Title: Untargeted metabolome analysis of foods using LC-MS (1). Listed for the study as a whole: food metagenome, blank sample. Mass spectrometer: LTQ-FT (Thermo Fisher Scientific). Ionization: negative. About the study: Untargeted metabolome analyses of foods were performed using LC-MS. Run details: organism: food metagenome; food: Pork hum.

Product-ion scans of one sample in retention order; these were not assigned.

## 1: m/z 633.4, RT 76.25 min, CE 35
#mz | Abund
409.1 | 0.09
425.4 | 0.05
426.5 | 0.07
437.4 | 0.42
438.5 | 0.40
439.7 | 0.07
457.4 | 1.00
458.5 | 0.42
467.6 | 0.06
479.9 | 0.12
497.5 | 0.14
499.7 | 0.06
527.6 | 0.10
557.5 | 0.15
573.5 | 0.17
574.4 | 0.05
584.5 | 0.08
596.6 | 0.05
598.1 | 0.12
611.7 | 0.06
615.3 | 0.52
616.5 | 0.52

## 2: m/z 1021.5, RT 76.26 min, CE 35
#mz | Abund
439.6 | 0.20
441.6 | 0.26
563.3 | 0.10
565.7 | 0.15
567.4 | 0.09
635.5 | 0.42
663.5 | 0.06
687.4 | 0.19
707.6 | 0.22
725.5 | 0.30
833.4 | 0.41
837.3 | 0.04
875.3 | 0.08
921.7 | 0.38
941.6 | 0.05
983.5 | 0.17
985.8 | 0.18
1003.4 | 1.00

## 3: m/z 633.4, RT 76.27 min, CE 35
#mz | Abund
375.5 | 0.09
405.6 | 0.05
407.4 | 0.08
409.2 | 0.30
420.2 | 0.05
423.3 | 0.04
425.6 | 0.18
437.5 | 0.50
453.5 | 0.07
455.5 | 0.12
457.4 | 1.00
479.2 | 0.09
495.5 | 0.10
502.5 | 0.09
505.3 | 0.19
526.2 | 0.06
557.6 | 0.17
573.4 | 0.15
588.1 | 0.05
589.5 | 0.05
597.6 | 0.10
615.4 | 0.81

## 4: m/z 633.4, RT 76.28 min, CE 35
#mz | Abund
223.1 | 0.05
375.3 | 0.06
408.8 | 0.08
409.5 | 0.22
423.5 | 0.10
425.4 | 0.14
437.5 | 0.53
438.5 | 0.37
457.5 | 1.00
458.5 | 0.35
498.7 | 0.17
499.6 | 0.06
500.3 | 0.06
554.5 | 0.06
557.4 | 0.10
573.6 | 0.06
574.5 | 0.06
588.2 | 0.07
590.2 | 0.11
598.2 | 0.13
615.5 | 0.64
616.4 | 0.53

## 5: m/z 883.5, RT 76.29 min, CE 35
#mz | Abund
255.2 | 0.05
329.3 | 1.00
330.4 | 0.66
331.3 | 0.08
465.3 | 0.24
466.3 | 0.16
467.3 | 0.05
553.4 | 0.07
554.5 | 0.17
571.4 | 0.09
572.5 | 0.10
627.4 | 0.19
628.3 | 0.36
629.4 | 0.08
646.5 | 0.05
722.5 | 0.08
723.6 | 0.05
784.3 | 0.05

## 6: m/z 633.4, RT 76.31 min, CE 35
#mz | Abund
409.5 | 0.14
425.6 | 0.06
426.5 | 0.07
437.4 | 0.48
438.5 | 0.14
439.4 | 0.04
455.5 | 0.07
457.4 | 1.00
458.4 | 0.28
468.8 | 0.04
479.4 | 0.06
497.6 | 0.07
499.6 | 0.10
527.5 | 0.05
553.7 | 0.05
557.4 | 0.15
558.5 | 0.08
573.4 | 0.06
574.6 | 0.04
615.5 | 0.63
616.5 | 0.17

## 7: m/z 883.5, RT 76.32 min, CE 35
#mz | Abund
255.3 | 0.05
256.3 | 0.04
294.5 | 0.04
315.3 | 0.04
329.3 | 1.00
330.3 | 0.85
331.2 | 0.09
391.3 | 0.09
392.3 | 0.07
465.3 | 0.22
466.4 | 0.31
467.3 | 0.09
553.3 | 0.07
554.4 | 0.16
571.4 | 0.16
572.4 | 0.16
627.3 | 0.22
628.4 | 0.39
629.3 | 0.08
722.0 | 0.06
722.7 | 0.12
825.8 | 0.05

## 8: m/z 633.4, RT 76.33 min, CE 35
#mz | Abund
410.4 | 0.37
438.4 | 0.45
439.6 | 0.13
441.4 | 0.12
457.2 | 0.25
458.5 | 1.00
459.6 | 0.36
468.4 | 0.12
469.3 | 0.13
499.2 | 0.11
500.5 | 0.12
508.6 | 0.09
512.4 | 0.10
513.4 | 0.16
528.7 | 0.12
558.2 | 0.28
575.6 | 0.15
591.3 | 0.10
597.6 | 0.10
599.4 | 0.17
616.4 | 0.92
617.4 | 0.44

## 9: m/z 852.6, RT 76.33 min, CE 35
#mz | Abund
721.3 | 0.06
722.4 | 0.06
792.6 | 0.84
793.6 | 1.00

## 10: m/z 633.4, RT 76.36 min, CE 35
#mz | Abund
329.2 | 0.10
393.3 | 0.05
409.3 | 0.12
410.5 | 0.10
426.4 | 0.10
437.5 | 0.05
438.4 | 0.32
439.6 | 0.15
458.2 | 1.00
458.8 | 0.15
459.4 | 0.27
497.7 | 0.08
499.4 | 0.07
519.3 | 0.08
528.5 | 0.12
559.4 | 0.06
574.4 | 0.09
575.4 | 0.13
589.3 | 0.07
599.4 | 0.09
616.5 | 0.46
617.4 | 0.25

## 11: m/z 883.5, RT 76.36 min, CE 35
#mz | Abund
255.3 | 0.08
256.2 | 0.06
329.3 | 1.00
330.3 | 0.93
331.3 | 0.14
391.4 | 0.08
392.3 | 0.09
465.3 | 0.26
466.3 | 0.32
467.3 | 0.09
553.3 | 0.09
554.5 | 0.24
571.3 | 0.10
572.5 | 0.17
627.4 | 0.16
628.4 | 0.32
629.4 | 0.09
646.4 | 0.05
722.4 | 0.17
723.5 | 0.05
784.2 | 0.05

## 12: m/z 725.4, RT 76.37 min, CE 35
#mz | Abund
223.0 | 0.09
241.1 | 0.21
255.2 | 0.38
297.1 | 0.09
307.0 | 0.06
391.2 | 0.42
409.2 | 0.06
469.1 | 0.09
553.3 | 1.00
571.5 | 0.18
687.3 | 0.05
688.4 | 0.07
707.6 | 0.07

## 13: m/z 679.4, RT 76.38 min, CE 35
#mz | Abund
299.3 | 0.52
311.5 | 0.39
365.3 | 0.32
398.3 | 0.38
413.1 | 0.37
539.4 | 0.42
574.2 | 0.53
593.6 | 0.53
595.1 | 0.68
599.9 | 1.00
603.4 | 0.71
605.3 | 0.34
611.2 | 0.41
617.4 | 0.77
618.1 | 0.40
619.5 | 0.91
620.4 | 0.49
632.7 | 0.38
636.2 | 0.80
643.1 | 0.95
645.6 | 0.33
660.1 | 0.39

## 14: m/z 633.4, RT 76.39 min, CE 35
#mz | Abund
359.2 | 0.15
360.5 | 0.14
420.4 | 0.18
437.6 | 0.34
438.6 | 0.35
439.5 | 0.29
457.3 | 0.67
458.5 | 1.00
459.5 | 0.14
471.2 | 0.12
498.9 | 0.27
500.6 | 0.28
501.5 | 0.13
513.2 | 0.23
561.9 | 0.24
574.4 | 0.26
575.6 | 0.22
591.3 | 0.20
598.4 | 0.13
615.3 | 0.11
616.5 | 0.84
617.4 | 0.53

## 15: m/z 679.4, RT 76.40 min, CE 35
#mz | Abund
236.2 | 0.67
269.0 | 0.90
329.4 | 0.22
399.5 | 0.16
423.3 | 0.66
433.5 | 0.33
511.2 | 0.16
562.9 | 0.17
577.2 | 0.33
600.5 | 0.24
607.5 | 0.30
616.3 | 0.36
618.9 | 0.27
619.6 | 0.15
621.6 | 0.26
632.9 | 0.30
634.7 | 0.43
635.5 | 0.81
643.3 | 0.17
644.6 | 1.00
655.2 | 0.26
661.4 | 0.78

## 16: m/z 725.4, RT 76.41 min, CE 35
#mz | Abund
223.1 | 0.17
241.0 | 0.28
255.4 | 0.46
297.1 | 0.16
315.2 | 0.05
391.3 | 0.52
409.3 | 0.05
469.3 | 0.13
553.4 | 1.00
555.5 | 0.05
571.2 | 0.21

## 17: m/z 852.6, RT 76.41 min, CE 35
#mz | Abund
721.5 | 0.08
722.5 | 0.04
792.6 | 1.00
793.6 | 0.82

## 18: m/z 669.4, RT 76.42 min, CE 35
#mz | Abund
355.0 | 0.04
633.5 | 1.00
650.8 | 0.04

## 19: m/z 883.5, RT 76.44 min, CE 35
#mz | Abund
255.3 | 0.11
329.3 | 1.00
391.3 | 0.09
465.3 | 0.34
553.3 | 0.09
571.5 | 0.15
627.4 | 0.34
645.4 | 0.04
721.6 | 0.16

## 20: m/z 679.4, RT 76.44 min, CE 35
#mz | Abund
384.7 | 0.20
419.6 | 0.20
424.4 | 0.20
425.9 | 0.35
446.7 | 0.38
483.4 | 1.00
488.8 | 0.13
493.4 | 0.24
497.2 | 0.20
525.8 | 0.47
554.2 | 0.18
568.8 | 0.39
579.4 | 0.34
593.0 | 0.31
604.8 | 0.17
611.4 | 0.24
633.2 | 0.23
634.3 | 0.42
636.0 | 0.50
643.4 | 0.32
661.4 | 0.78
662.6 | 0.40

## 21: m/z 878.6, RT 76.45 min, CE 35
#mz | Abund
747.7 | 0.08
818.1 | 0.13
818.7 | 1.00

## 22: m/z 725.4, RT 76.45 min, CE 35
#mz | Abund
223.0 | 0.10
241.0 | 0.30
255.3 | 0.69
297.2 | 0.19
307.0 | 0.07
315.0 | 0.04
391.3 | 0.44
469.3 | 0.20
553.4 | 1.00
571.4 | 0.28
679.0 | 0.05
681.3 | 0.06
687.5 | 0.05

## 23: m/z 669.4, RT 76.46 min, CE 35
#mz | Abund
633.5 | 1.00

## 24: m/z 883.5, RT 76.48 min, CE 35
#mz | Abund
255.2 | 0.04
297.1 | 0.04
329.3 | 1.00
391.4 | 0.08
465.4 | 0.27
553.4 | 0.11
571.4 | 0.16
627.4 | 0.27
721.6 | 0.12

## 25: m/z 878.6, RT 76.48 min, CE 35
#mz | Abund
747.5 | 0.05
818.5 | 1.00

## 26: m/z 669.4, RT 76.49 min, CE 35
#mz | Abund
465.1 | 0.09
633.5 | 1.00

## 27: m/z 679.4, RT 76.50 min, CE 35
#mz | Abund
218.2 | 0.38
283.2 | 0.30
284.4 | 0.55
286.4 | 0.23
307.0 | 0.07
417.5 | 0.14
421.5 | 0.20
424.1 | 0.31
562.5 | 0.31
576.6 | 0.37
588.2 | 0.14
602.4 | 0.26
604.6 | 0.19
618.6 | 0.11
620.8 | 0.46
637.5 | 0.40
643.1 | 0.48
650.8 | 0.40
652.2 | 0.16
657.3 | 0.78
661.9 | 1.00
662.6 | 0.33

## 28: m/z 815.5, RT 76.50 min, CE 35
#mz | Abund
279.3 | 0.07
307.3 | 0.09
390.9 | 0.08
414.7 | 0.07
449.3 | 0.05
457.3 | 0.08
484.0 | 0.07
485.2 | 0.08
573.3 | 0.06
633.4 | 1.00
693.6 | 0.05
715.9 | 0.06
721.1 | 0.06
724.9 | 0.09
727.1 | 0.05
756.1 | 0.14
769.5 | 0.11
772.3 | 0.09
779.4 | 0.08
783.8 | 0.07
787.1 | 0.12
797.8 | 0.08

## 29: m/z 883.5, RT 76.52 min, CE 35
#mz | Abund
255.3 | 0.07
329.3 | 1.00
391.3 | 0.07
465.3 | 0.29
553.5 | 0.12
571.3 | 0.15
627.2 | 0.32
721.4 | 0.09

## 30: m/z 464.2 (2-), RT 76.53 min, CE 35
#mz | Abund
241.1 | 0.66
255.3 | 0.68
256.4 | 0.12
296.5 | 0.13
297.2 | 0.13
336.2 | 0.12
345.2 | 0.14
375.2 | 1.00
376.2 | 0.14
391.3 | 0.34
407.2 | 0.27
428.3 | 0.15
553.3 | 0.42
575.4 | 0.23
673.3 | 0.28
674.4 | 0.15
687.5 | 0.31
688.7 | 0.18
736.3 | 0.69
737.5 | 0.23
753.4 | 0.97
754.4 | 0.28

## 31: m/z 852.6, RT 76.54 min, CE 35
#mz | Abund
721.5 | 0.08
792.5 | 1.00

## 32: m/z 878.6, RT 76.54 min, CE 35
#mz | Abund
747.4 | 0.07
818.5 | 1.00

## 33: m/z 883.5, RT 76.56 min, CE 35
#mz | Abund
255.4 | 0.05
329.3 | 1.00
330.4 | 0.18
391.4 | 0.07
465.3 | 0.32
466.3 | 0.06
553.4 | 0.13
571.4 | 0.11
627.3 | 0.31
628.4 | 0.08
721.6 | 0.12

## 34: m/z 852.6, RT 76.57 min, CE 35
#mz | Abund
721.6 | 0.05
792.6 | 1.00

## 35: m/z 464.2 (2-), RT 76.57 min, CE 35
#mz | Abund
223.0 | 0.17
241.1 | 0.57
255.3 | 0.53
297.2 | 0.21
336.3 | 0.21
357.4 | 0.21
375.2 | 0.80
376.3 | 0.19
391.3 | 0.43
407.3 | 0.18
451.4 | 0.14
553.4 | 0.45
554.5 | 0.14
575.3 | 0.20
673.4 | 0.51
687.5 | 0.35
688.6 | 0.25
736.4 | 0.71
737.5 | 0.26
753.4 | 1.00
754.4 | 0.22
777.4 | 0.16

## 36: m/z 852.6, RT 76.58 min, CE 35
#mz | Abund
721.7 | 0.09
722.7 | 0.07
792.6 | 0.89
793.6 | 1.00

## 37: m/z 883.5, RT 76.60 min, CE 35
#mz | Abund
255.4 | 0.06
329.3 | 1.00
330.3 | 0.16
391.2 | 0.11
465.3 | 0.37
466.3 | 0.07
553.4 | 0.12
571.4 | 0.14
627.3 | 0.35
628.5 | 0.12
645.3 | 0.05
721.4 | 0.16
722.5 | 0.09

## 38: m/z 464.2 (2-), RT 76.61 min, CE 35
#mz | Abund
191.0 | 0.13
223.0 | 0.11
241.1 | 0.51
255.2 | 0.73
293.3 | 0.18
336.1 | 0.22
357.2 | 0.10
375.2 | 1.00
376.3 | 0.10
391.3 | 0.49
451.4 | 0.10
553.4 | 0.47
575.5 | 0.19
673.3 | 0.29
674.5 | 0.11
687.6 | 0.22
688.6 | 0.20
736.4 | 0.65
737.5 | 0.19
753.4 | 0.85
754.6 | 0.20
777.6 | 0.12

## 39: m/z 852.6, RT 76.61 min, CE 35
#mz | Abund
721.5 | 0.07
792.1 | 0.14
792.7 | 1.00

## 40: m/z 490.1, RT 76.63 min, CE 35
#mz | Abund
454.2 | 1.00

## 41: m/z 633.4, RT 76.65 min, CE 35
#mz | Abund
339.3 | 0.05
375.5 | 0.06
407.5 | 0.06
409.5 | 0.14
425.4 | 0.26
437.4 | 0.71
453.5 | 0.05
455.5 | 0.11
457.4 | 1.00
467.6 | 0.09
469.5 | 0.05
479.5 | 0.07
499.8 | 0.11
515.4 | 0.06
527.4 | 0.05
553.4 | 0.06
557.6 | 0.13
573.3 | 0.13
588.6 | 0.05
597.4 | 0.23
615.5 | 0.53
616.6 | 0.05

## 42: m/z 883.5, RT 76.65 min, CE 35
#mz | Abund
255.2 | 0.04
329.3 | 1.00
330.3 | 0.19
391.2 | 0.07
465.3 | 0.36
466.4 | 0.09
553.3 | 0.12
554.3 | 0.06
571.4 | 0.15
572.4 | 0.04
627.4 | 0.32
628.3 | 0.10
721.5 | 0.11
722.5 | 0.04

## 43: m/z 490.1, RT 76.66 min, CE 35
#mz | Abund
454.2 | 1.00

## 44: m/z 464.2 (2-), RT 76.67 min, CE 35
#mz | Abund
191.1 | 0.11
241.1 | 0.58
255.3 | 0.53
256.2 | 0.16
293.2 | 0.12
297.1 | 0.14
346.3 | 0.11
375.2 | 0.87
376.3 | 0.23
391.3 | 0.47
407.3 | 0.20
428.2 | 0.11
431.4 | 0.15
553.4 | 0.28
575.4 | 0.23
673.3 | 0.50
687.5 | 0.46
736.4 | 0.78
737.5 | 0.14
753.4 | 1.00
754.6 | 0.31
777.6 | 0.21

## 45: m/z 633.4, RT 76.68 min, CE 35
#mz | Abund
389.2 | 0.04
409.6 | 0.20
425.4 | 0.14
437.5 | 0.69
439.3 | 0.04
457.4 | 1.00
469.4 | 0.10
479.4 | 0.15
497.4 | 0.09
499.5 | 0.11
527.6 | 0.05
555.6 | 0.04
557.5 | 0.14
573.5 | 0.19
596.8 | 0.14
615.5 | 0.84

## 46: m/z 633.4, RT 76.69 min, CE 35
#mz | Abund
409.4 | 0.11
425.5 | 0.12
426.4 | 0.06
437.4 | 0.48
438.5 | 0.26
456.0 | 0.08
457.5 | 1.00
458.6 | 0.46
469.5 | 0.08
499.7 | 0.09
500.4 | 0.07
515.5 | 0.07
516.2 | 0.06
557.6 | 0.14
558.5 | 0.09
573.5 | 0.10
574.6 | 0.05
597.5 | 0.18
598.5 | 0.13
599.3 | 0.09
615.6 | 0.48
616.5 | 0.27

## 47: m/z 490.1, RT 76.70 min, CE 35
#mz | Abund
454.2 | 1.00

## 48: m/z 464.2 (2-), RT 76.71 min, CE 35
#mz | Abund
241.1 | 0.52
255.3 | 0.76
256.3 | 0.20
297.2 | 0.12
357.3 | 0.13
375.2 | 0.90
376.3 | 0.15
391.3 | 0.39
407.4 | 0.24
428.2 | 0.19
481.3 | 0.11
553.4 | 0.37
575.3 | 0.27
673.3 | 0.46
674.3 | 0.11
687.6 | 0.47
688.7 | 0.19
736.4 | 0.83
737.4 | 0.30
753.4 | 1.00
754.5 | 0.25
777.4 | 0.12

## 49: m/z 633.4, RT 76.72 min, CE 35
#mz | Abund
255.4 | 0.07
381.4 | 0.05
393.3 | 0.05
409.5 | 0.08
423.3 | 0.07
425.3 | 0.17
437.4 | 0.42
455.2 | 0.09
457.4 | 1.00
479.3 | 0.05
495.4 | 0.06
497.4 | 0.04
499.5 | 0.08
515.3 | 0.11
527.5 | 0.11
557.5 | 0.05
573.6 | 0.05
597.3 | 0.11
615.5 | 0.67

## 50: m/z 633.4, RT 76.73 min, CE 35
#mz | Abund
261.1 | 0.06
407.4 | 0.05
410.4 | 0.06
425.5 | 0.12
426.5 | 0.06
437.5 | 0.36
438.5 | 0.21
455.5 | 0.08
457.4 | 1.00
458.4 | 0.32
469.6 | 0.04
476.1 | 0.05
499.4 | 0.14
527.3 | 0.17
546.1 | 0.04
557.5 | 0.09
558.4 | 0.12
573.6 | 0.19
574.5 | 0.05
598.3 | 0.18
615.5 | 0.52
616.4 | 0.15

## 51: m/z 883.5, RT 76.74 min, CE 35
#mz | Abund
255.3 | 0.09
256.2 | 0.05
297.2 | 0.04
329.3 | 1.00
330.4 | 0.70
331.3 | 0.05
391.4 | 0.06
392.4 | 0.06
465.2 | 0.31
466.2 | 0.32
553.6 | 0.13
554.5 | 0.17
571.4 | 0.18
572.4 | 0.11
573.4 | 0.06
627.4 | 0.23
628.3 | 0.31
629.4 | 0.07
722.5 | 0.16
723.4 | 0.07

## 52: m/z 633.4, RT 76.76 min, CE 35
#mz | Abund
389.9 | 0.13
409.5 | 0.11
425.5 | 0.27
437.5 | 0.50
438.3 | 0.21
457.4 | 1.00
458.3 | 0.48
467.3 | 0.21
472.4 | 0.18
490.6 | 0.12
499.4 | 0.36
528.6 | 0.14
556.7 | 0.21
558.1 | 0.10
561.3 | 0.14
573.5 | 0.21
591.1 | 0.13
598.3 | 0.30
615.1 | 0.42
615.8 | 0.79
616.6 | 0.48
617.5 | 0.16

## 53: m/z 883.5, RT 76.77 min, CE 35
#mz | Abund
255.2 | 0.05
256.2 | 0.05
329.3 | 1.00
330.3 | 0.67
331.4 | 0.08
391.4 | 0.06
392.2 | 0.06
465.3 | 0.22
466.4 | 0.20
467.4 | 0.05
553.5 | 0.13
554.4 | 0.11
571.3 | 0.05
572.4 | 0.11
627.3 | 0.19
628.5 | 0.32
629.4 | 0.06
646.5 | 0.04
722.5 | 0.14

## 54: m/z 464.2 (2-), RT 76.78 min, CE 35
#mz | Abund
223.0 | 0.14
241.1 | 0.66
255.2 | 0.74
256.3 | 0.13
297.1 | 0.25
345.3 | 0.20
375.3 | 0.97
376.3 | 0.16
391.2 | 0.61
407.2 | 0.25
428.4 | 0.20
451.4 | 0.13
553.3 | 0.54
575.3 | 0.31
673.3 | 0.44
687.5 | 0.30
688.6 | 0.26
736.4 | 0.76
737.3 | 0.24
753.4 | 1.00
754.5 | 0.33
777.5 | 0.13

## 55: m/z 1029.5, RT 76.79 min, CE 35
#mz | Abund
373.4 | 0.77
633.6 | 0.25
689.6 | 0.43
732.9 | 0.76
853.1 | 0.29
857.6 | 0.46
949.4 | 0.70
990.7 | 0.48
991.5 | 1.00
993.5 | 0.19
1011.6 | 0.90

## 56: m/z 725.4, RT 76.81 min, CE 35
#mz | Abund
223.1 | 0.25
241.1 | 0.33
255.4 | 0.65
297.1 | 0.19
307.1 | 0.04
315.1 | 0.04
391.3 | 0.59
469.2 | 0.12
553.4 | 1.00
571.4 | 0.29

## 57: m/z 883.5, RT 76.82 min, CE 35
#mz | Abund
256.4 | 0.06
329.3 | 1.00
330.3 | 0.88
331.3 | 0.09
391.2 | 0.04
392.3 | 0.06
465.3 | 0.34
466.3 | 0.30
467.3 | 0.04
553.4 | 0.08
554.4 | 0.13
571.3 | 0.11
572.5 | 0.11
627.4 | 0.21
628.4 | 0.43
629.6 | 0.08
646.3 | 0.04
721.4 | 0.05
722.5 | 0.24

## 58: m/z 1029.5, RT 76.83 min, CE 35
#mz | Abund
391.4 | 0.58
671.2 | 0.26
708.4 | 0.48
835.6 | 0.42
848.5 | 0.22
854.5 | 0.51
866.6 | 0.91
913.7 | 0.16
918.1 | 0.23
958.2 | 0.45
971.8 | 0.32
991.2 | 0.24
993.8 | 1.00
999.7 | 0.17
1011.6 | 0.22

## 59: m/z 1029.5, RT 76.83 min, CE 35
#mz | Abund
416.1 | 0.04
547.5 | 0.12
652.6 | 0.10
667.3 | 0.23
730.5 | 0.18
772.0 | 0.08
853.2 | 0.15
871.7 | 0.23
883.4 | 0.37
901.6 | 1.00
930.6 | 0.19
945.9 | 0.05
980.3 | 0.10
994.2 | 0.10
1000.8 | 0.57
1012.1 | 0.24
1012.9 | 0.37

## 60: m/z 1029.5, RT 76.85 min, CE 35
#mz | Abund
655.4 | 0.94
798.7 | 0.27
904.0 | 0.55
939.7 | 0.78
955.7 | 0.21
958.4 | 0.76
971.0 | 0.57
973.6 | 0.36
991.4 | 1.00
993.4 | 0.92
1007.6 | 0.71
1011.8 | 0.13
